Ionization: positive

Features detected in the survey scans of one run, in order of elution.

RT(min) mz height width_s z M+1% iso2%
16.28 764.748 1.7e1 5 - - -
16.29 609.600 8.1e1 5 - - -
16.29 570.594 6.5e1 4 - - -
16.29 670.630 5.8e1 3 - - -
16.29 549.518 5.2e1 3 - - -
16.29 657.603 4.6e1 4 - - -
16.30 619.576 7.7e1 4 - - -
16.30 649.625 7.7e1 4 - - -
16.30 647.611 6.8e1 3 - - -
16.30 665.666 5.4e1 6 - - -
16.30 482.474 4.2e1 4 - - -
16.30 518.459 4.1e1 7 - - -
16.30 751.712 1.5e1 5 - - -
16.30 607.590 9.1e1 9 - - -
16.30 569.573 5.7e1 4 - - -
16.30 702.670 5.3e1 4 - - -
16.30 115.085 2.2e1 6 - - -
16.30 136.027 2.1e1 8 - - -
16.30 493.478 1.6e1 6 - - -
16.31 656.606 7.5e1 3 - - -
16.31 158.970 6.3e1 8 - - -
16.31 399.306 2.5e1 4 - - -
16.32 628.573 9.5e1 6 - - -
16.32 512.517 7.0e1 5 - - -
16.32 661.641 6.7e1 5 - - -
16.32 539.535 6.0e1 5 - - -
16.32 143.965 5.2e1 4 - - -
16.32 561.517 4.8e1 6 - - -
16.32 100.507 2.8e1 4 - - -
16.33 605.579 8.9e1 16 - - -
16.33 612.612 6.4e1 4 - - -
16.33 696.630 3.6e1 5 - - -
16.33 140.995 3.1e1 4 - - -
16.34 551.533 6.8e1 6 - - -
16.34 466.420 3.1e1 7 - - -
16.34 713.665 2.4e1 4 - - -
16.35 619.590 8.5e1 8 - - -
16.35 595.584 8.1e1 3 - - -
16.35 581.572 8.2e1 11 - - -
16.35 561.507 5.3e1 5 - - -
16.36 644.615 9.3e1 8 - - -
16.36 706.705 5.2e1 6 - - -
16.37 526.523 8.6e1 15 - - -
16.37 623.622 7.9e1 7 - - -
16.37 498.496 7.0e1 6 - - -
16.37 689.673 3.7e1 4 - - -
16.38 932.203 1.7e1 4 - - -
16.39 670.625 5.4e1 3 - - -
16.39 629.586 5.3e1 6 - - -
16.39 710.655 3.5e1 4 - - -
16.40 677.669 5.7e1 5 - - -
16.40 587.529 5.0e1 5 - - -
16.40 493.449 2.0e1 4 - - -
16.41 676.681 9.3e1 5 - - -
16.41 563.531 6.2e1 8 - - -
16.41 430.919 6.1e1 4 - - -
16.41 570.583 5.7e1 5 - - -
16.41 484.484 3.4e1 4 - - -
16.41 492.456 3.2e1 3 - - -
16.41 141.983 2.8e1 5 - - -
16.41 100.509 2.5e1 9 - - -
16.41 684.644 5.8e1 4 - - -
16.41 523.495 3.9e1 6 - - -
16.41 495.466 3.2e1 4 - - -
16.41 478.446 2.3e1 5 - - -
16.42 603.551 7.4e1 4 - - -
16.42 583.590 5.9e1 4 - - -
16.42 796.731 2.1e1 4 - - -
16.42 927.255 1.4e1 5 - - -
16.43 652.647 9.0e1 7 - - -
16.43 510.491 7.8e1 6 - - -
16.43 675.641 5.2e1 6 - - -
16.43 486.485 2.2e1 4 - - -
16.44 526.535 8.5e1 3 - - -
16.44 573.505 5.3e1 4 - - -
16.44 482.466 4.7e1 5 - - -
16.44 146.981 4.4e1 5 - - -
16.44 734.728 3.5e1 4 - - -
16.44 490.428 2.5e1 6 - - -
16.45 508.478 7.0e1 7 - - -
16.45 629.576 5.3e1 3 - - -
16.45 111.521 2.2e1 4 - - -
16.46 535.485 4.4e1 8 - - -
16.46 705.694 3.3e1 4 - - -
16.46 745.728 2.0e1 3 - - -
16.46 595.596 8.7e1 5 - - -
16.46 570.563 6.8e1 3 - - -
16.46 520.486 6.7e1 14 - - -
16.46 645.593 6.5e1 5 - - -
16.46 571.496 3.9e1 7 - - -
16.47 672.643 8.0e1 5 - - -
16.47 628.581 7.2e1 3 - - -
16.47 657.602 3.9e1 5 - - -
16.47 584.509 3.5e1 3 - - -
16.47 786.788 1.6e1 4 - - -
16.48 621.606 8.4e1 7 - - -
16.48 730.682 4.5e1 5 - - -
16.49 649.627 8.3e1 7 - - -
16.49 678.685 8.0e1 9 - - -
16.49 692.689 7.2e1 3 - - -
16.49 512.512 6.9e1 5 - - -
16.49 569.569 6.3e1 3 - - -
16.49 638.206 5.9e1 6 - - -
16.49 665.675 5.4e1 4 - - -
16.49 838.816 2.0e1 6 - - -
16.50 603.559 8.3e1 6 - - -
16.50 430.911 7.5e1 7 - - -
16.50 725.642 2.2e1 4 - - -
16.51 498.490 4.5e1 3 - - -
16.51 186.149 2.7e1 8 - - -
16.52 690.680 7.8e1 5 - - -
16.52 708.714 5.9e1 6 - - -
16.52 146.986 5.1e1 8 - - -
16.52 682.623 4.7e1 6 - - -
16.52 385.302 2.4e1 4 - - -
16.52 633.605 8.1e1 6 - - -
16.52 485.471 1.4e1 3 - - -
16.53 548.515 9.2e1 7 - - -
16.53 591.558 9.1e1 21 - - -
16.53 567.548 7.2e1 5 - - -
16.53 671.606 6.1e1 5 - - -
16.53 528.540 3.9e1 8 - - -
16.53 466.425 3.3e1 4 - - -
16.53 129.993 3.1e1 3 - - -
16.54 674.662 8.7e1 4 - - -
16.54 158.967 7.9e1 5 - - -
16.54 406.325 6.4e1 4 - - -
16.54 699.646 4.5e1 4 - - -
16.54 763.742 2.1e1 5 - - -
16.55 595.586 9.1e1 4 - - -
16.55 674.651 8.0e1 7 - - -
16.55 158.971 7.8e1 5 - - -
16.55 170.100 2.5e1 10 - - -
16.56 570.587 7.1e1 4 - - -
16.56 627.201 7.0e1 4 - - -
16.56 675.654 6.1e1 4 - - -
16.56 470.468 2.8e1 4 - - -
16.57 698.660 5.6e1 6 - - -
16.57 612.511 5.5e1 4 - - -
16.57 572.514 4.7e1 4 - - -
16.57 341.274 2.3e1 6 - - -
16.57 577.536 6.6e1 5 - - -
16.57 706.685 5.9e1 5 - - -
16.57 673.625 5.2e1 8 - - -
16.57 714.672 5.1e1 5 - - -
16.57 669.598 4.4e1 5 - - -
16.57 115.087 3.4e1 10 - - -
16.57 738.684 2.9e1 4 - - -
16.58 524.516 8.8e1 11 - - -
16.58 510.490 7.1e1 4 - - -
16.58 575.522 5.6e1 5 - - -
16.59 605.580 9.5e1 9 - - -
16.59 362.928 5.5e1 17 - - -
16.59 734.721 3.8e1 4 - - -
16.60 551.526 6.9e1 9 - - -
16.60 661.605 6.1e1 5 - - -
16.60 677.667 5.3e1 3 - - -
16.60 100.509 1.5e1 3 - - -
16.61 579.557 8.4e1 5 - - -
16.61 628.551 7.7e1 2 - - -
16.61 563.512 6.5e1 2 - - -
16.61 496.483 6.0e1 11 - - -
16.61 529.412 5.1e1 5 - - -
16.61 498.907 4.3e1 9 - - -
16.61 531.438 4.2e1 6 - - -
16.62 524.509 9.2e1 7 - - -
16.62 567.563 7.7e1 14 - - -
16.62 729.685 2.1e1 3 - - -
16.63 690.668 7.8e1 4 - - -
16.63 664.650 7.4e1 4 - - -
16.63 653.614 6.0e1 4 - - -
16.63 494.467 4.4e1 6 - - -
16.63 548.510 8.1e1 8 - - -
16.63 600.538 7.1e1 15 - - -
16.63 406.326 6.5e1 4 - - -
16.63 112.014 2.6e1 5 - - -
16.64 589.530 6.8e1 5 - - -
16.64 560.504 6.1e1 7 - - -
16.64 599.538 3.8e1 6 - - -
16.65 656.622 7.1e1 6 - - -
16.65 103.958 2.9e1 10 - - -
16.66 595.589 8.3e1 5 - - -
16.68 506.480 4.0e1 5 - - -
16.68 146.985 4.0e1 9 - - -
16.68 530.840 2.1e1 6 - - -
16.68 633.596 7.9e1 5 - - -
16.68 553.543 7.6e1 10 - - -
16.68 597.595 7.3e1 4 - - -
16.68 730.703 4.7e1 4 - - -
16.69 534.502 7.0e1 4 - - -
16.69 716.702 5.4e1 6 - - -
16.69 753.694 1.3e1 3 - - -
16.70 702.676 6.6e1 4 - - -
16.71 678.690 9.0e1 3 - - -
16.71 642.599 8.4e1 7 - - -
16.72 539.528 5.6e1 4 - - -
16.72 525.514 5.1e1 7 - - -
16.72 523.498 4.3e1 6 - - -
16.72 570.472 4.1e1 4 - - -
16.72 470.455 2.5e1 4 - - -
